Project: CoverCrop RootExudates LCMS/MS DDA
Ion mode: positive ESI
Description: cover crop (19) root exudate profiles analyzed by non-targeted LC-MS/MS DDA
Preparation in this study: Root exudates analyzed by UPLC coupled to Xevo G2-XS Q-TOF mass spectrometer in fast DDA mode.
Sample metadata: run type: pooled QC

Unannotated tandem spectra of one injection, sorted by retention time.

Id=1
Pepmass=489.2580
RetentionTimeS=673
#Mass, I
472.3574, 33
471.3828, 29
399.0809, 25
346.0956, 26
342.2572, 30
341.2817, 30
341.2703, 100
341.2581, 32
305.1715, 28
226.0612, 33
END

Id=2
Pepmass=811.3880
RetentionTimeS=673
#Mass, I
811.3895, 100
796.9178, 3
780.4263, 2
775.4435, 2
766.4466, 4
751.4157, 2
746.9291, 2
721.3490, 3
197.0501, 2
147.1095, 4
END

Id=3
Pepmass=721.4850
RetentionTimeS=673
#Mass, I
681.4190, 85
681.2061, 57
630.7208, 48
614.3138, 41
609.5812, 100
531.1483, 37
406.2124, 51
385.1880, 45
350.1512, 61
201.1340, 39
END

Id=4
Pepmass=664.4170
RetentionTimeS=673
#Mass, I
589.1617, 34
579.3087, 100
533.2422, 64
466.2763, 29
413.2120, 27
409.1921, 68
407.3576, 44
158.0985, 35
144.0804, 76
101.0583, 30
END

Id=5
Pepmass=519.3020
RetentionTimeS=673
#Mass, I
438.5291, 12
438.1598, 12
398.1471, 8
397.1319, 100
395.1161, 14
385.1952, 8
385.1732, 9
373.2434, 9
325.0360, 16
321.1980, 10
END

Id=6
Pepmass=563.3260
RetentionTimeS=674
#Mass, I
523.3129, 45
489.3232, 100
441.8031, 52
441.7840, 55
435.3304, 45
385.1812, 79
245.0932, 46
203.1070, 52
186.1297, 93
184.8935, 41
END

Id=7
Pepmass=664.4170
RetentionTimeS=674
#Mass, I
656.3395, 42
647.4431, 45
647.3970, 54
587.0475, 51
519.3783, 62
428.3484, 31
410.9611, 100
306.1525, 32
239.2560, 53
209.1440, 31
END

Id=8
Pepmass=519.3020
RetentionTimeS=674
#Mass, I
438.1546, 11
405.3052, 6
397.1360, 100
371.0983, 6
355.1042, 13
311.0383, 7
273.1456, 6
265.0586, 6
205.0556, 9
171.1271, 6
END

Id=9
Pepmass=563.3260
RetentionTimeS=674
#Mass, I
509.3203, 35
474.7643, 33
466.9210, 33
457.9367, 49
441.8128, 97
441.7955, 100
427.9170, 34
303.1647, 29
265.1514, 35
131.0852, 31
END

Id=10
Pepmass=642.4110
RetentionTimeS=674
#Mass, I
642.4063, 100
603.0321, 10
591.8954, 10
569.3450, 14
515.3238, 22
309.1918, 11
250.1473, 12
235.1287, 19
230.8673, 10
177.1189, 10
END

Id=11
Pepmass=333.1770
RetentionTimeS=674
#Mass, I
316.0302, 100
250.2181, 56
232.0474, 62
231.1036, 89
203.0821, 56
161.0520, 96
156.9895, 60
150.9810, 98
123.1152, 56
83.0872, 56
END

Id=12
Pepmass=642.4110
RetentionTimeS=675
#Mass, I
610.0170, 47
560.4156, 60
556.3830, 62
514.2203, 42
444.2401, 70
273.2240, 72
211.0961, 100
193.1357, 85
177.1170, 57
144.0749, 55
END

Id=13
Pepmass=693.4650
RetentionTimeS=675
#Mass, I
693.4706, 100
687.4726, 3
675.4146, 2
675.3863, 4
649.9971, 2
596.5507, 2
525.8325, 2
440.0689, 2
345.1629, 2
145.0992, 2
END

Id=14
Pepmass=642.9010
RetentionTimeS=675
#Mass, I
632.9993, 100
519.3345, 70
389.9727, 70
371.2081, 82
365.3237, 95
341.2714, 54
263.9657, 61
209.0909, 98
181.0581, 77
102.0682, 88
END

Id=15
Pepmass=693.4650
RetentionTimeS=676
#Mass, I
647.2429, 33
634.6979, 44
623.7086, 97
613.0107, 37
531.8899, 33
531.8412, 100
471.3242, 59
453.2749, 33
218.1334, 41
190.0907, 53
END

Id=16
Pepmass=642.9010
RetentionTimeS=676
#Mass, I
632.8610, 100
621.3808, 42
619.0611, 41
571.2801, 33
561.3201, 46
484.2142, 32
391.2504, 31
385.1931, 61
253.1299, 48
163.1452, 29
END

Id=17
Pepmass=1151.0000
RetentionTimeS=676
#Mass, I
1142.4338, 60
1073.1626, 54
1067.1696, 68
1041.9347, 66
944.4135, 54
775.8969, 66
764.6885, 52
731.6688, 62
573.3061, 52
539.2253, 100
END

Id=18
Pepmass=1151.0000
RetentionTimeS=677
#Mass, I
1089.2928, 82
1004.5604, 100
969.8865, 76
933.5078, 76
903.3013, 78
887.2237, 71
808.2452, 59
799.7742, 65
718.4274, 59
632.5950, 76
END

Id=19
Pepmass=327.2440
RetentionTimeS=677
#Mass, I
327.2472, 77
299.2222, 58
268.9834, 69
243.1586, 71
210.0449, 65
204.8526, 60
204.1444, 77
201.1320, 69
129.0734, 100
101.0432, 56
END

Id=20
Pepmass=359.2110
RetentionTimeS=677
#Mass, I
342.2735, 46
342.2629, 39
301.2004, 36
245.1441, 36
238.1676, 35
234.2061, 35
197.0895, 34
189.0750, 100
173.0411, 39
165.0905, 36
END

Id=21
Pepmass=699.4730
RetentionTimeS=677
#Mass, I
655.4543, 46
654.4761, 11
654.4312, 100
541.3605, 11
341.2103, 11
215.1510, 12
210.1613, 13
210.1466, 31
196.1491, 14
196.1354, 53
END

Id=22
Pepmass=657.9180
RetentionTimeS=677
#Mass, I
617.7150, 63
603.8593, 41
574.3442, 45
564.4921, 45
493.1589, 44
381.2321, 41
342.2049, 56
275.6939, 100
237.1608, 81
102.0994, 40
END

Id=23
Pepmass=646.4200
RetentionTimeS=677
#Mass, I
646.4132, 100
613.9153, 13
613.4056, 7
417.8088, 10
392.9147, 6
339.2109, 9
333.2650, 7
304.1855, 6
249.9041, 6
117.0516, 5
END

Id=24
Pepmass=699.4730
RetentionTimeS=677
#Mass, I
699.4719, 72
655.4526, 100
654.4493, 26
654.4290, 68
528.3262, 15
527.3408, 20
214.1422, 17
210.1518, 34
196.1377, 30
133.0855, 16
END

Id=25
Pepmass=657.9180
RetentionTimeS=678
#Mass, I
643.0310, 66
641.1461, 68
640.3767, 79
613.2272, 66
540.3299, 87
495.2260, 66
490.2609, 100
459.2715, 77
309.2244, 81
169.1458, 58
END

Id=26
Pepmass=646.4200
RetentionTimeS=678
#Mass, I
613.3829, 77
609.4875, 81
559.2867, 77
547.0139, 100
465.8102, 58
461.8089, 71
371.2176, 62
278.9990, 67
273.0719, 56
173.0969, 56
END

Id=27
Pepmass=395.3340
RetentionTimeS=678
#Mass, I
378.3395, 51
336.3295, 77
319.2932, 48
285.9742, 76
189.1353, 42
173.0521, 100
111.0880, 41
100.0781, 43
97.0966, 51
95.0853, 55
END

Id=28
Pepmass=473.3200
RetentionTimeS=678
#Mass, I
446.2494, 75
431.2385, 63
415.2028, 61
412.3084, 38
371.2337, 45
358.3120, 100
340.7993, 65
271.2251, 43
271.1840, 74
189.0620, 55
END

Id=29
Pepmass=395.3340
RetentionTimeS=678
#Mass, I
355.2198, 53
353.3544, 61
336.3294, 100
323.1887, 35
201.1676, 25
199.1545, 29
170.1512, 26
158.1151, 46
143.0840, 25
80.9514, 41
END

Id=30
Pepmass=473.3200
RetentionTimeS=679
#Mass, I
473.3184, 100
456.3517, 34
446.2621, 18
433.2215, 30
432.3468, 30
333.0491, 15
215.0920, 16
198.0255, 18
117.0891, 21
91.0577, 21
END

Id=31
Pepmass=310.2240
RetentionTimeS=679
#Mass, I
293.2116, 5
271.2897, 9
270.2890, 71
270.2748, 100
227.1838, 6
224.1443, 6
222.1152, 6
185.1281, 6
102.0953, 6
88.0768, 9
END

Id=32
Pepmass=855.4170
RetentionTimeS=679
#Mass, I
799.8556, 49
797.5302, 28
743.1180, 33
682.4739, 45
640.7985, 100
597.2086, 40
593.2953, 23
560.9304, 21
427.1780, 25
100.1160, 21
END

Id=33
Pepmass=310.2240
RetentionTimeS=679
#Mass, I
280.2115, 6
275.7829, 8
270.2818, 100
184.1180, 5
158.1538, 4
148.0828, 3
139.9914, 4
100.0814, 3
88.0765, 4
81.0687, 4
END

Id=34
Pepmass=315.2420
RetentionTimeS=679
#Mass, I
308.1133, 43
242.1955, 51
230.1128, 62
203.1768, 100
202.1564, 58
190.1353, 42
119.0897, 43
105.0403, 46
77.0137, 49
55.0492, 54
END

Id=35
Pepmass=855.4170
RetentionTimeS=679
#Mass, I
846.0195, 80
839.0027, 83
776.5779, 66
769.7650, 69
655.9382, 77
625.2764, 86
605.7869, 74
590.0032, 80
585.4778, 100
226.9550, 74
END

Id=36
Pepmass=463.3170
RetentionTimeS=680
#Mass, I
445.3445, 48
422.3006, 89
382.3324, 86
382.3178, 48
381.3416, 100
381.3198, 56
309.2278, 48
302.2539, 89
282.1234, 45
181.0394, 96
END

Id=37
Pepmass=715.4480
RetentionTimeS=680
#Mass, I
711.0799, 76
700.8135, 69
688.3220, 80
534.7744, 100
407.3492, 57
265.1724, 65
177.1101, 89
133.0877, 86
132.0806, 73
89.0626, 96
END

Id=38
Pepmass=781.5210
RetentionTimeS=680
#Mass, I
748.4261, 57
742.4521, 100
741.3729, 80
740.9297, 80
674.7413, 61
646.7262, 57
541.3043, 64
392.3323, 66
221.1368, 61
207.1280, 84
END

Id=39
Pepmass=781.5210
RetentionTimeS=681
#Mass, I
781.5294, 100
764.5540, 6
747.9974, 7
743.4230, 6
671.3977, 6
667.2698, 5
651.2701, 8
596.1821, 5
527.0664, 6
472.5433, 6
END

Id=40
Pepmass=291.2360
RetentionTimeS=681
#Mass, I
263.1740, 69
230.7331, 65
221.1260, 67
207.1113, 66
206.1148, 82
192.1022, 63
178.0816, 80
148.1275, 59
123.1176, 82
95.0937, 100
END

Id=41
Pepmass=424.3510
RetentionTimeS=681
#Mass, I
383.2130, 16
383.1936, 15
306.2812, 100
278.2883, 22
208.2084, 10
194.1929, 15
192.1785, 12
166.1609, 13
124.1154, 11
69.0757, 16
END

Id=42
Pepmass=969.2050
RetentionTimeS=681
#Mass, I
956.2673, 73
854.2242, 95
816.7346, 53
752.9038, 62
733.4417, 56
700.2285, 96
668.0640, 75
625.2445, 100
547.8149, 56
89.0589, 82
END

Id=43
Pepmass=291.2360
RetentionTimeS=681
#Mass, I
277.1896, 71
277.0963, 59
273.1855, 60
251.1128, 100
215.0240, 65
137.0991, 71
109.1009, 65
95.0847, 75
81.0758, 81
81.0704, 75
END

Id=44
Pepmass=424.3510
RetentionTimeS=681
#Mass, I
385.1848, 21
383.2450, 27
383.2269, 13
362.7634, 12
306.2780, 100
278.2863, 30
218.2102, 21
152.1449, 18
109.1039, 21
85.1037, 12
END

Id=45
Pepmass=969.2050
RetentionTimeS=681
#Mass, I
845.5786, 100
836.5084, 51
833.6110, 42
828.4388, 32
778.1788, 33
734.0562, 61
688.6049, 44
674.8041, 52
667.0289, 31
600.5565, 50
END

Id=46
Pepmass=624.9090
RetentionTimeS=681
#Mass, I
591.8815, 55
591.4107, 59
591.3895, 100
555.4634, 33
401.7544, 36
387.0153, 29
209.1248, 23
186.1373, 37
103.0398, 21
82.9442, 35
END

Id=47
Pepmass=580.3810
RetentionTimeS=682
#Mass, I
553.3303, 64
551.7004, 34
544.3381, 61
536.1886, 74
483.3823, 100
483.3635, 60
403.2781, 32
348.3022, 45
155.0181, 33
97.1008, 41
END

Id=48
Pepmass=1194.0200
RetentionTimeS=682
#Mass, I
1189.5422, 88
1125.5706, 80
1059.2709, 100
1056.4315, 80
965.0149, 73
834.0572, 88
774.8010, 90
540.2090, 75
307.2134, 70
153.0977, 80
END

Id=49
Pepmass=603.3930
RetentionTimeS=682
#Mass, I
569.3840, 100
520.0164, 30
510.5259, 34
506.3583, 40
505.3555, 62
502.7160, 46
485.3363, 28
381.2619, 28
336.7362, 29
284.9724, 52
END

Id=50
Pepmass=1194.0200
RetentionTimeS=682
#Mass, I
1186.4329, 59
1185.1284, 92
1148.0302, 69
1120.8730, 56
912.5856, 100
862.4627, 67
860.7311, 56
675.1263, 95
555.1177, 90
123.9360, 67
END

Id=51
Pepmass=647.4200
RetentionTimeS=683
#Mass, I
629.5251, 51
600.8155, 80
589.4241, 100
551.9236, 83
514.9741, 58
503.8045, 70
433.2763, 58
305.3302, 53
285.1808, 49
203.0986, 80
END

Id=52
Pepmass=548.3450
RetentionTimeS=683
#Mass, I
518.2256, 88
508.3439, 37
456.2997, 51
455.2893, 37
430.0065, 37
379.2764, 46
362.6638, 45
317.1613, 39
133.1026, 42
95.0918, 100
END

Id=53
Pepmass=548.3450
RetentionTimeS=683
#Mass, I
520.0081, 51
508.1871, 100
503.3038, 60
499.2751, 51
447.2305, 37
445.3661, 42
352.2346, 37
268.2550, 40
260.1732, 38
219.0265, 38
END

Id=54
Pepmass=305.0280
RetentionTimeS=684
#Mass, I
291.1148, 100
246.1425, 51
235.2092, 57
219.0434, 67
171.0681, 61
135.1168, 63
133.1057, 64
109.1094, 56
109.1041, 86
81.0726, 61
END

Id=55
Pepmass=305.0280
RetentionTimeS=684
#Mass, I
265.1649, 31
236.1502, 55
236.1005, 28
207.1207, 35
188.0150, 25
152.1066, 34
137.0996, 25
121.1022, 100
111.1182, 40
109.1094, 28
END

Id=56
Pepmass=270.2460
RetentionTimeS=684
#Mass, I
256.1327, 100
256.0999, 39
203.0680, 26
185.1204, 28
175.1488, 43
172.0889, 25
157.0827, 48
146.1116, 34
116.1055, 38
105.0760, 46
END

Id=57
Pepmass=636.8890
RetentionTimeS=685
#Mass, I
636.8932, 100
596.3401, 15
567.4482, 15
532.8292, 17
407.1300, 17
359.2342, 16
329.1920, 16
276.2155, 18
225.1060, 20
220.0320, 20
END

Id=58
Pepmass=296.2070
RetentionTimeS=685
#Mass, I
281.0509, 58
266.1882, 48
256.2641, 57
254.1997, 43
225.1597, 59
214.2173, 100
198.1332, 42
133.0727, 45
95.0909, 88
85.1075, 74
END

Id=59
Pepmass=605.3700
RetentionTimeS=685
#Mass, I
605.3717, 100
457.2398, 21
437.2299, 22
354.6653, 17
347.3018, 16
245.0412, 17
229.0526, 15
205.1434, 16
145.1044, 42
115.0813, 27
END

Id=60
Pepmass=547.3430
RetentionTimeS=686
#Mass, I
278.1904, 100
117.0904, 65
END
